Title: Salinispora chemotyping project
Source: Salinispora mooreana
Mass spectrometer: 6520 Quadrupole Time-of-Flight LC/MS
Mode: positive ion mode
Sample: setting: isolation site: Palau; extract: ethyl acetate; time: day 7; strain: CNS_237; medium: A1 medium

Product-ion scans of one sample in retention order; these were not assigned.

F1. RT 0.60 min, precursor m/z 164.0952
- Dominant (over 70%): 122.0572
- Major (30 to 70%): 164.0966	120.0459
- Minor (10 to 30%): 121.0499	105.0388
- Trace (up to 10%): 122.1104	120.0959

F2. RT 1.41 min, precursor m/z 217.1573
- Dominant (over 70%): 102.0927
- Trace (up to 10%): 215.5278

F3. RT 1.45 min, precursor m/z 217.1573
- Dominant (over 70%): 102.0918
- Major (30 to 70%): 161.1318
- Trace (up to 10%): 184.7162	161.5141	161.3333	119.3079	102.1446	101.6335

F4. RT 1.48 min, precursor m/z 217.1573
- Dominant (over 70%): 161.1297
- Minor (10 to 30%): 217.1583	102.0927
- Trace (up to 10%): 161.1811

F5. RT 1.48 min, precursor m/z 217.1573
- Dominant (over 70%): 102.0907
- Minor (10 to 30%): 161.1281
- Trace (up to 10%): 103.0999

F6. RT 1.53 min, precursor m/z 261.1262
- Dominant (over 70%): 261.1287	155.0841	136.0757	102.0923
- Major (30 to 70%): 154.0736	120.0824	113.0679
- Minor (10 to 30%): 136.1082
- Trace (up to 10%): 159.8718	155.1251	120.1227

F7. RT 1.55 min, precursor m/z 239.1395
- Dominant (over 70%): 239.1384
- Trace (up to 10%): 237.2440

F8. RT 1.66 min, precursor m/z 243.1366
- Dominant (over 70%): 201.1260
- Minor (10 to 30%): 243.1355	165.1028	121.0634
- Trace (up to 10%): 201.1850	201.0966	196.1143	196.0965	181.0848	138.0898	119.0572	100.0412

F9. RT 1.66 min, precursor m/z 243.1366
- Dominant (over 70%): 100.0404
- Major (30 to 70%): 165.1033
- Minor (10 to 30%): 201.1278	154.0825	138.0872	137.1059	112.0395
- Trace (up to 10%): 201.1603	136.0697	112.0669	100.9139

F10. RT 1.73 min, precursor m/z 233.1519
- Dominant (over 70%): 177.1257
- Major (30 to 70%): 233.1502	102.0915	100.0977
- Minor (10 to 30%): 201.0821	191.1383	100.0766
- Trace (up to 10%): 191.1751	178.1298	135.1147	102.1340

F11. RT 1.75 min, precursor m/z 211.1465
- Dominant (over 70%): 211.1449	155.1555	154.0757
- Major (30 to 70%): 183.1489	139.1341	138.1304	122.0822
- Minor (10 to 30%): 114.0940
- Trace (up to 10%): 183.1834	155.2004	138.1755	128.9635	127.0933	114.1204

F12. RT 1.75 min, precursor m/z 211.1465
- Dominant (over 70%): 154.0717
- Minor (10 to 30%): 153.0689	125.0343
- Trace (up to 10%): 154.1558	154.1358	113.1128

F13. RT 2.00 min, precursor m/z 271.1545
- Dominant (over 70%): 165.0891
- Major (30 to 70%): 195.1005
- Minor (10 to 30%): 271.1554	241.1397
- Trace (up to 10%): 195.8022	165.1398	158.9588

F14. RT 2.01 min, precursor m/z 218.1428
- Dominant (over 70%): 133.0516
- Major (30 to 70%): 150.0764
- Minor (10 to 30%): 131.0663	106.0398
- Trace (up to 10%): 209.2651	150.1052	133.1581	133.0979	123.0695

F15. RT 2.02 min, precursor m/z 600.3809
- Dominant (over 70%): 600.3782
- Major (30 to 70%): 158.1185
- Minor (10 to 30%): 113.0620
- Trace (up to 10%): 598.3813	596.9713	596.8525	596.8303	596.7248	596.6824	402.2662	402.2414	360.2274	113.0894

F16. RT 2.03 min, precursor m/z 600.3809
- Dominant (over 70%): 158.1185
- Minor (10 to 30%): 159.1166	116.0735	100.0757
- Trace (up to 10%): 267.1712

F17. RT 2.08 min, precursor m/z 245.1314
- Dominant (over 70%): 154.0722
- Major (30 to 70%): 120.0822
- Minor (10 to 30%): 245.1298	217.1819	217.1292	154.1008	153.0689	121.0848	112.0252
- Trace (up to 10%): 217.2426	217.1594	172.8523	152.0503	121.1127	112.0437

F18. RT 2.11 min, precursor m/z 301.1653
- Dominant (over 70%): 225.1124	163.0743
- Major (30 to 70%): 271.1564	195.1016
- Minor (10 to 30%): 301.1664	239.1248	207.1012	164.0699
- Trace (up to 10%): 271.2130	256.1413	225.7613	225.1500	197.0019	195.1406	164.1635	164.0833	163.1113

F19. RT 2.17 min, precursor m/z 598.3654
- Dominant (over 70%): 598.3625
- Major (30 to 70%): 158.1187
- Trace (up to 10%): 594.7629	580.3489	257.1653	194.1405	158.1839	116.1084	116.0721

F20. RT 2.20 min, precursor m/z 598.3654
- Dominant (over 70%): 158.1193
- Minor (10 to 30%): 116.0695	113.0591
- Trace (up to 10%): 116.1174	116.1067

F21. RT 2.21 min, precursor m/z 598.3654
- Dominant (over 70%): 598.3655
- Major (30 to 70%): 158.1199
- Trace (up to 10%): 158.1897	151.1110

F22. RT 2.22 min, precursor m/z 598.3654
- Dominant (over 70%): 158.1200
- Major (30 to 70%): 598.3652
- Minor (10 to 30%): 116.0712
- Trace (up to 10%): 219.8221	158.1720	157.8383	116.0950	100.0771

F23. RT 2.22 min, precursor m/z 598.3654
- Dominant (over 70%): 158.1177	116.0714
- Major (30 to 70%): 116.1064	113.0612
- Minor (10 to 30%): 114.0909	100.0770
- Trace (up to 10%): 158.2040	158.1815	116.1404	115.9313

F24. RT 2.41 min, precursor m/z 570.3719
- Dominant (over 70%): 570.3682
- Major (30 to 70%): 158.1194
- Trace (up to 10%): 159.1180	158.1945	128.1083	116.1080	116.0729	113.0592

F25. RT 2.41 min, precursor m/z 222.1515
- Dominant (over 70%): 112.0768
- Minor (10 to 30%): 222.1506	111.0805

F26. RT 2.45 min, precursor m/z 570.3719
- Dominant (over 70%): 570.3694
- Major (30 to 70%): 158.1186
- Trace (up to 10%): 270.0643	159.1160	158.1717	116.1029	116.0699

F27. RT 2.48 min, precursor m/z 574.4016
- Dominant (over 70%): 574.4009
- Major (30 to 70%): 158.1201
- Minor (10 to 30%): 556.3832	116.1092
- Trace (up to 10%): 571.9628	571.8463	571.0975	571.0104	557.3918	293.2654	293.2479	159.1245	129.0347	116.1553	116.0705

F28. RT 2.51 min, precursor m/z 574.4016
- Dominant (over 70%): 574.4009
- Major (30 to 70%): 158.1193
- Minor (10 to 30%): 556.3926
- Trace (up to 10%): 572.3637	558.2983	159.9333	158.2086	158.1714	116.1065	116.0842	116.0695

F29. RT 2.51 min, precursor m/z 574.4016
- Dominant (over 70%): 158.1197
- Major (30 to 70%): 116.1091	116.0714
- Minor (10 to 30%): 113.0641	100.0778
- Trace (up to 10%): 160.1190	159.1201	158.1776	128.1072

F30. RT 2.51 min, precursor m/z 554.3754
- Dominant (over 70%): 158.1195	116.0735
- Major (30 to 70%): 116.1070
- Trace (up to 10%): 158.1799	100.0736

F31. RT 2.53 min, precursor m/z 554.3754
- Dominant (over 70%): 554.3728
- Major (30 to 70%): 158.1192
- Minor (10 to 30%): 159.1226	158.0805	117.1105
- Trace (up to 10%): 552.3610	550.9323	550.9001	539.8550	159.8450	158.1919	116.0732	113.0852	113.0613

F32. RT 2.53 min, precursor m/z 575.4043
- Dominant (over 70%): 575.4006
- Minor (10 to 30%): 558.3890	557.3794	158.1181
- Trace (up to 10%): 573.0202	572.7796	571.8068	557.8707	347.8405	320.2363

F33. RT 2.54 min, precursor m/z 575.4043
- Dominant (over 70%): 158.1197
- Minor (10 to 30%): 159.1203	149.0974	116.0691
- Trace (up to 10%): 575.3965	558.4043	553.8560	282.1893	158.1647	149.1423	149.1168	117.1107	116.1215

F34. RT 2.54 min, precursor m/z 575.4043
- Dominant (over 70%): 159.1215	158.1190
- Major (30 to 70%): 115.0952
- Minor (10 to 30%): 160.1167	159.1554	116.0673
- Trace (up to 10%): 340.7319	195.1401

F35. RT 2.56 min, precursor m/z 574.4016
- Dominant (over 70%): 158.1201
- Minor (10 to 30%): 159.1251	113.0600
- Trace (up to 10%): 556.3926	556.3689	265.2253	160.1217	158.1870	158.1648	116.1074

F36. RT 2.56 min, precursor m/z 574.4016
- Dominant (over 70%): 158.1177	116.0722
- Major (30 to 70%): 293.1364	159.1232
- Minor (10 to 30%): 116.1002
- Trace (up to 10%): 517.3830	303.9022	293.1710

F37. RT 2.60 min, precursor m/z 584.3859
- Dominant (over 70%): 158.1192	116.0709
- Major (30 to 70%): 159.1232	116.1094	113.0588
- Minor (10 to 30%): 117.0737	114.0908	100.0748
- Trace (up to 10%): 159.1597	158.1687	116.1404

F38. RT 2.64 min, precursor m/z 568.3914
- Dominant (over 70%): 158.1195	116.0725
- Major (30 to 70%): 116.1093	113.0602
- Trace (up to 10%): 289.2016	289.1844	158.1911	158.1692	116.1445	109.0661

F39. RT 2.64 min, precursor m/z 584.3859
- Dominant (over 70%): 158.1194
- Minor (10 to 30%): 584.3835	116.1067	116.0701
- Trace (up to 10%): 566.2626	182.0855	158.1744	158.0904	100.0866	100.0733

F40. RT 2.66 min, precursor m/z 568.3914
- Dominant (over 70%): 568.3903
- Major (30 to 70%): 158.1192
- Trace (up to 10%): 565.3115	564.9608	159.1223	158.8177	116.1067

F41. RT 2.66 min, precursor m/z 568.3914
- Dominant (over 70%): 158.1190	116.0715
- Minor (10 to 30%): 174.1053	128.1035	116.1070
- Trace (up to 10%): 158.1692	149.0967	113.1416

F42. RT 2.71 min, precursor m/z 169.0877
- Dominant (over 70%): 140.0477
- Major (30 to 70%): 169.0870	154.0642
- Minor (10 to 30%): 151.0740	124.0829	123.0806	110.0759	110.0384
- Trace (up to 10%): 123.0995

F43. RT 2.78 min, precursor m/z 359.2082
- Dominant (over 70%): 177.0898
- Minor (10 to 30%): 178.0946	124.0730	123.0687
- Trace (up to 10%): 193.1219	191.1000	177.1979	177.1510	176.0926	150.0449	148.0629	123.0907

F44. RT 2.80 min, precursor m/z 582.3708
- Dominant (over 70%): 582.3655
- Major (30 to 70%): 158.1191
- Trace (up to 10%): 158.1661

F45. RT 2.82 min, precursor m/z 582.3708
- Dominant (over 70%): 582.3683
- Major (30 to 70%): 158.1206

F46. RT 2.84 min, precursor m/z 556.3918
- Dominant (over 70%): 556.3898	158.1187
- Trace (up to 10%): 146.0833	116.1073	113.0606

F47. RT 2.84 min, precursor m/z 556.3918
- Dominant (over 70%): 158.1188	116.0722
- Minor (10 to 30%): 116.1077	114.0939	113.0599
- Trace (up to 10%): 205.1215	187.1520	159.1215	158.1717	135.0844	127.0999	127.0762	125.0609	117.1124	111.0823	105.0695	101.0817	100.0777

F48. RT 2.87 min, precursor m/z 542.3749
- Dominant (over 70%): 144.1036	102.0591
- Major (30 to 70%): 102.0896
- Trace (up to 10%): 496.1870	466.3142	323.0971	277.7041	102.1160

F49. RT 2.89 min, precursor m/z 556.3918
- Dominant (over 70%): 556.3914
- Major (30 to 70%): 158.1191
- Trace (up to 10%): 158.1714	116.1081	116.0713

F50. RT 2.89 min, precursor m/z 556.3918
- Dominant (over 70%): 158.1189	116.0719
- Major (30 to 70%): 116.1083
- Minor (10 to 30%): 113.0617
- Trace (up to 10%): 233.1553	159.1210	158.1846	147.1101	114.0903	100.0773

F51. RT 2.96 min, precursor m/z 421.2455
- Dominant (over 70%): 177.0910
- Minor (10 to 30%): 253.1404	191.1032	178.0883
- Trace (up to 10%): 286.1700	207.0918	193.1231	177.2176	177.1759	177.1389	163.0730	148.0650

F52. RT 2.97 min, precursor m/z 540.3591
- Dominant (over 70%): 144.1031
- Minor (10 to 30%): 540.3570	144.1375
- Trace (up to 10%): 537.5126	144.1819	144.1575	109.1217	109.1063

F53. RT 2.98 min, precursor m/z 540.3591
- Dominant (over 70%): 144.1017
- Major (30 to 70%): 102.0582
- Minor (10 to 30%): 102.0904
- Trace (up to 10%): 147.8490	144.1450	138.0626	102.1129

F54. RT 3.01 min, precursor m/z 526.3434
- Dominant (over 70%): 146.0826
- Minor (10 to 30%): 128.0709	100.0744
- Trace (up to 10%): 187.1504	183.1227	146.1455	146.0606	137.1334	135.1173	129.0717	129.0564	127.0401	123.0819	100.1011

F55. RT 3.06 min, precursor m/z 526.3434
- Dominant (over 70%): 146.0811
- Minor (10 to 30%): 526.3367	363.2531
- Trace (up to 10%): 381.2635	365.2626	364.2606	345.2430	305.2129	197.1162	190.1640	189.1626	146.1496	146.1312	135.1187	100.0838	100.0746

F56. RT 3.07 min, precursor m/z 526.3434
- Dominant (over 70%): 146.0825	128.0730
- Major (30 to 70%): 124.1216
- Minor (10 to 30%): 121.0683	120.0922	100.0738
- Trace (up to 10%): 299.7303	189.1693	178.1499	146.1320	128.1271	124.1566	100.0939

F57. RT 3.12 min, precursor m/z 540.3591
- Dominant (over 70%): 146.0818
- Major (30 to 70%): 540.3586
- Minor (10 to 30%): 377.2723
- Trace (up to 10%): 395.2773	377.8375	359.2566	190.1668	147.0844	146.1487	128.0718	100.0734

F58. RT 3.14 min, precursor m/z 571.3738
- Dominant (over 70%): 107.0849
- Major (30 to 70%): 207.1405	199.1541	199.1134	179.1459	174.1366	116.1093	109.0993	109.0333
- Minor (10 to 30%): 207.1663	189.1332	145.1158	145.0973	138.1018	116.0746	114.0615	113.0678	109.1131

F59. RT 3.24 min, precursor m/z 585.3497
- Dominant (over 70%): 293.1776
- Major (30 to 70%): 235.1391
- Minor (10 to 30%): 275.1695	234.1266	201.0906	171.1157	163.1089	122.1028	121.0962	119.0868
- Trace (up to 10%): 294.1399	257.1497	219.0976	193.0841	179.1083	123.0841	111.0489	109.0647

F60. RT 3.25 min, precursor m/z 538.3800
- Dominant (over 70%): 538.3807
- Major (30 to 70%): 158.1199
- Minor (10 to 30%): 116.0708
- Trace (up to 10%): 534.8595	521.4434	521.3754	158.1692	116.1090
